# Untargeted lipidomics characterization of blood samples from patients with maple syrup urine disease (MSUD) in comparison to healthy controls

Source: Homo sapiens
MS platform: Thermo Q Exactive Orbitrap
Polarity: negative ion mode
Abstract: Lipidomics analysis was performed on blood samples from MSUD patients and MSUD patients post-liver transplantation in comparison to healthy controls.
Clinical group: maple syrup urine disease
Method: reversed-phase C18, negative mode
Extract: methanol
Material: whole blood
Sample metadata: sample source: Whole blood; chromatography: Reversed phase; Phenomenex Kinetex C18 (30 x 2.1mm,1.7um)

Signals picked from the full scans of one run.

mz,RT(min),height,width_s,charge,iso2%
678.640,3.61,9.8e4,3,-,-
946.788,3.61,7.4e4,6,-,-
665.573,3.61,7.3e4,4,-,-
786.531,3.61,5.5e4,5,-,-
766.691,3.61,5.5e4,6,-,-
988.835,3.63,1.2e5,6,-,-
479.483,3.63,7.3e4,3,-,-
778.693,3.63,6.7e4,5,-,-
255.245,3.63,3.8e4,41,-,-
673.563,3.63,3.6e4,6,-,-
149.008,3.63,3.4e4,38,-,-
754.693,3.64,1.6e5,3,-,-
723.595,3.64,1.5e5,3,-,-
706.672,3.64,1.3e5,3,-,-
1016.807,3.64,9.3e4,3,-,-
942.754,3.64,8.3e4,3,-,-
918.749,3.64,7.9e4,2,-,-
762.509,3.64,5.3e4,28,-,-
823.632,3.64,5.3e4,3,-,-
813.544,3.64,3.0e4,15,-,-
929.772,3.65,1.6e5,5,1,91
726.644,3.65,1.2e5,3,-,-
136.890,3.65,7.2e4,16,-,-
775.548,3.65,3.7e4,14,-,-
874.667,3.66,1.0e5,14,-,-
984.765,3.66,9.0e4,3,1,-
727.656,3.66,6.4e4,3,-,-
709.613,3.66,6.3e4,7,-,-
701.539,3.66,6.2e4,8,1,-
765.528,3.66,4.8e4,23,-,-
536.381,3.66,4.1e4,8,-,-
790.537,3.66,2.9e4,8,-,-
715.643,3.67,1.0e5,4,-,-
836.647,3.67,8.7e4,2,-,-
762.699,3.67,4.8e4,3,-,-
723.520,3.67,4.3e4,22,-,-
834.530,3.67,3.2e4,10,-,-
671.467,3.67,2.8e4,9,-,-
698.653,3.69,9.1e4,6,-,-
705.572,3.69,5.1e4,9,-,-
